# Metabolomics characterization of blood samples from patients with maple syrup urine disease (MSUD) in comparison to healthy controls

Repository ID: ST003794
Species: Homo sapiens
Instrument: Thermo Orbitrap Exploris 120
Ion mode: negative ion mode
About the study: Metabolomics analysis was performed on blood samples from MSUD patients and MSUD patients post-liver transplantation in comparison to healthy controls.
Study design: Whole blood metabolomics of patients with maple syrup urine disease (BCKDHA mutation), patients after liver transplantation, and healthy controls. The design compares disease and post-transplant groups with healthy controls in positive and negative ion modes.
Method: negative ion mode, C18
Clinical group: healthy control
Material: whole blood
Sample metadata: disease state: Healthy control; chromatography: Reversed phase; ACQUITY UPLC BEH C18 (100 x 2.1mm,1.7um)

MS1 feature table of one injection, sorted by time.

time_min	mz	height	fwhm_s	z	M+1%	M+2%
3.02	317.2506	7.8e4	15	-	-	-
3.02	849.4881	6.9e4	6	-	-	-
3.02	79.0176	5.3e4	11	-	-	-
3.02	479.3745	4.7e4	4	-	-	-
3.03	832.5112	5.9e5	7	1	51	-
3.03	926.4698	1.2e5	8	1	77	77
3.03	846.6781	5.8e4	17	-	-	-
3.03	707.6391	5.6e4	12	-	-	-
3.03	116.9209	4.7e4	5	-	-	-
3.03	116.9345	4.7e4	15	-	-	-
3.03	755.5831	1.1e5	18	-	-	-
3.03	327.1910	4.8e4	14	-	-	-
3.03	914.5146	4.6e4	6	-	-	-
3.04	265.1480	1.3e5	18	-	-	-
3.04	872.6290	9.9e4	9	-	-	-
3.04	90.2823	9.1e4	8	-	-	-
3.04	123.0187	4.5e4	10	-	-	-
3.04	832.5709	2.9e5	5	1	53	20
3.04	479.3203	2.2e5	4	1	26	-
3.04	845.6739	9.3e4	32	-	-	-
3.05	870.6229	6.0e5	12	-	-	-
3.05	848.4853	1.4e5	6	-	-	-
3.05	135.8948	1.2e5	6	-	-	-
3.05	832.5474	1.1e5	4	-	-	-
3.05	255.2258	7.1e4	2	-	-	-
3.05	503.3555	5.8e4	2	-	-	-
3.05	161.9136	1.6e5	8	-	-	-
3.05	725.6050	9.3e4	11	-	-	-
3.05	202.6342	6.9e4	8	-	-	-
3.05	858.5863	6.5e4	3	-	-	-
3.05	477.3587	6.3e4	6	-	-	-
3.05	213.1496	5.6e4	10	-	-	-
3.05	850.5235	5.1e4	6	-	-	-
3.05	159.0663	4.9e4	4	-	-	-
3.05	744.5557	3.6e5	19	-	-	-
3.05	872.5640	7.3e4	8	-	-	-
3.05	283.2745	6.7e4	7	-	-	-
3.05	255.2420	6.7e4	12	-	-	-
3.05	299.1491	5.3e4	15	-	-	-
3.06	870.6786	2.8e5	20	-	-	-
3.06	821.6420	7.2e4	40	-	-	-
3.06	857.6104	6.0e4	10	-	-	-
3.06	856.5710	5.4e4	14	-	-	-
3.06	397.3324	3.1e5	5	1	30	-
3.06	778.5736	1.4e5	3	-	-	-
3.06	833.5508	6.1e4	4	-	-	-
3.06	239.0674	5.7e4	34	-	-	-
3.06	852.6094	5.4e4	4	-	-	-
3.06	171.0298	4.9e4	12	-	-	-
3.06	87.8405	4.5e4	6	-	-	-
3.07	722.6308	1.8e5	9	1	49	-
3.07	876.5961	1.8e5	9	-	-	-
3.07	341.1961	8.7e4	43	-	-	-
3.07	147.9465	5.1e4	11	-	-	-
3.07	850.5595	4.9e4	5	-	-	-
3.07	720.6150	9.1e4	9	-	-	-
3.07	187.0612	5.7e4	8	-	-	-
3.07	204.0855	5.1e4	25	-	-	-
3.07	862.5811	4.9e4	3	-	-	-
3.07	99.9257	4.9e4	6	-	-	-
3.08	248.0800	1.2e5	1	-	-	-
3.08	293.1395	6.6e4	20	-	-	-
3.08	759.4993	5.0e4	2	-	-	-
3.08	68.9957	4.9e4	5	-	-	-
3.08	146.9624	4.4e4	5	-	-	-
3.08	842.6459	4.4e4	5	-	-	-
3.08	830.5563	1.5e5	3	-	-	-
3.08	277.1809	6.3e4	34	-	-	-
3.08	853.5791	5.9e4	9	-	-	-
3.08	734.5132	5.3e4	2	-	-	-
3.08	625.5048	5.2e4	3	-	-	-
3.09	506.3783	4.4e5	47	-	-	-
3.09	425.3638	1.0e5	8	-	-	-
3.09	213.1860	6.3e4	6	-	-	-
3.09	465.3247	5.5e4	7	-	-	-
3.09	721.6181	5.4e4	9	-	-	-
3.09	856.6625	5.0e4	6	-	-	-
3.09	145.0506	4.6e4	2	-	-	-
3.09	764.5448	3.7e5	7	1	44	-
3.09	90.7312	3.3e5	2	-	-	-
3.09	482.2546	4.5e4	4	-	-	-
3.10	730.5034	6.2e4	4	-	-	-
3.10	699.4782	6.1e4	9	-	-	-
3.10	663.5208	4.8e4	12	-	-	-
3.10	161.9356	4.5e4	2	-	-	-
3.10	463.3282	6.4e5	67	-	-	-
3.10	536.3567	1.9e5	11	1	47	-
3.10	535.3604	1.1e5	7	-	-	-
3.10	507.3815	8.1e4	4	-	-	-
3.10	885.6703	5.4e4	4	-	-	-
3.10	778.5036	5.0e4	9	-	-	-
3.11	337.3114	5.6e5	5	-	-	-
3.11	619.4615	1.1e5	14	-	-	-
3.11	165.0193	9.9e4	3	-	-	-
3.11	826.5246	9.9e4	4	-	-	-
3.11	201.0420	7.1e4	5	-	-	-
3.11	152.9863	6.3e4	20	-	-	-
3.11	174.9547	5.7e4	3	-	-	-
3.11	680.5106	5.5e4	9	-	-	-
3.11	364.3303	4.9e4	4	-	-	-
3.11	168.0302	4.8e4	12	-	-	-
3.11	485.2730	4.7e4	7	-	-	-
3.12	489.3755	3.1e5	10	1	36	-
3.12	815.6283	1.8e5	11	-	-	-
3.12	83.5058	8.4e4	13	-	-	-
3.12	90.8427	4.4e5	2	-	-	-
3.12	120.0316	4.0e5	16	-	-	-
3.12	677.5363	3.2e5	12	-	-	-
3.12	863.5562	7.7e4	8	-	-	-
3.12	555.4631	7.2e4	9	-	-	-
3.12	475.3600	6.3e4	9	-	-	-
3.12	851.5996	4.9e4	10	-	-	-
3.13	824.5447	7.0e5	7	1	50	-
3.13	570.3826	9.1e4	8	-	-	-
3.13	762.5077	5.7e4	6	-	-	-
3.13	119.0237	4.8e4	6	-	-	-
3.13	363.3269	1.8e5	4	-	-	-
3.13	338.3146	1.6e5	5	-	-	-
3.14	637.4322	6.9e4	4	-	-	-
3.14	521.3848	6.7e4	10	-	-	-
3.14	852.5387	5.3e4	4	-	-	-
3.14	862.5533	2.7e5	8	-	-	-
3.14	461.3638	2.6e5	5	-	-	-
3.14	83.3943	2.1e5	13	-	-	-
3.14	817.6304	9.6e4	9	-	-	-
3.14	407.3098	9.5e4	29	-	-	-
3.14	488.3795	8.8e4	9	-	-	-
3.14	494.3393	6.3e4	5	-	-	-
3.14	857.5171	5.9e4	5	-	-	-
3.14	790.6153	2.1e5	15	-	-	-
3.14	133.9917	1.9e5	85	-	-	-
3.14	850.5972	9.3e4	11	-	-	-
3.14	794.5318	9.0e4	11	-	-	-
3.14	205.0868	5.3e4	7	-	-	-
3.14	756.5182	5.1e4	8	-	-	-
3.14	545.3828	4.9e4	6	-	-	-
3.15	830.4979	7.4e5	4	-	-	-
3.15	187.0976	1.9e5	6	-	-	-
3.15	678.5396	1.6e5	11	-	-	-
3.15	933.7254	9.6e4	21	-	-	-
3.15	165.0408	6.7e4	4	-	-	-
3.15	810.5674	6.7e4	8	-	-	-
3.15	89.2854	5.8e4	8	-	-	-
3.15	88.0404	5.5e4	4	-	-	-
3.15	107.0238	5.4e4	2	-	-	-
3.15	393.2987	5.2e4	3	-	-	-
3.15	171.0663	5.1e4	3	-	-	-
3.15	462.3671	9.2e4	5	-	-	-
3.15	781.5220	6.4e4	10	-	-	-
3.16	90.8427	5.8e5	7	-	-	-
3.16	861.5497	4.7e5	9	-	-	-
3.16	754.5028	1.3e5	10	-	-	-
3.16	793.5347	1.3e5	9	-	-	-
3.16	90.9542	1.0e5	8	-	-	-
3.16	577.4146	8.6e4	12	-	-	-
3.16	204.1459	7.4e4	9	-	-	-
3.16	795.5344	5.3e4	7	-	-	-
3.16	799.5606	4.9e4	5	-	-	-
3.16	827.5267	4.7e4	5	-	-	-
3.16	220.9601	4.7e4	2	-	-	-
3.16	869.6753	5.0e5	21	-	-	-
3.16	831.5012	3.9e5	4	-	-	-
3.16	688.4923	3.2e5	12	1	46	-
3.16	820.5535	3.2e5	12	-	-	-
3.16	820.6413	1.9e5	38	-	-	-
3.16	493.3359	1.6e5	4	-	-	-
3.16	89.1739	1.5e5	9	-	-	-
3.16	559.4735	1.3e5	8	1	50	-
3.16	820.5873	1.1e5	9	-	-	-
3.16	805.5692	1.1e5	9	-	-	-
3.16	411.3480	9.5e4	12	-	-	-
3.16	283.2747	6.2e4	5	-	-	-
3.16	255.2417	5.9e4	3	-	-	-
3.16	791.6183	5.7e4	14	-	-	-
3.16	345.2823	4.7e4	3	-	-	-
3.16	199.1339	4.4e4	3	-	-	-
3.17	768.5549	2.0e5	13	-	-	-
3.17	831.5582	9.8e4	4	-	-	-
3.17	855.6589	8.8e4	16	-	-	-
3.17	915.5559	8.2e4	3	-	-	-
3.17	543.4421	4.4e4	4	-	-	-
3.17	792.5310	1.9e5	9	-	-	-
3.17	758.5787	5.4e4	8	-	-	-
3.18	884.5637	1.6e5	11	-	-	-
3.18	571.3785	1.3e5	8	1	34	-
3.18	900.5864	1.0e5	9	-	-	-
3.18	652.5242	8.6e4	8	-	-	-
3.18	683.1012	6.9e4	20	-	-	-
3.18	755.5062	6.8e4	4	-	-	-
3.18	199.1704	6.1e4	35	-	-	-
3.18	529.2799	4.7e4	7	-	-	-
3.18	481.4264	4.7e4	2	-	-	-
3.18	824.5810	2.9e5	7	-	-	-
3.18	780.5186	1.1e5	15	-	-	-
3.18	780.5899	9.1e4	16	-	-	-
3.18	313.1755	4.4e4	3	-	-	-
3.18	769.5588	1.3e5	13	-	-	-
3.18	821.5560	1.2e5	8	-	-	-
3.18	808.5498	9.6e4	9	-	-	-
3.19	819.5503	6.1e5	11	-	-	-
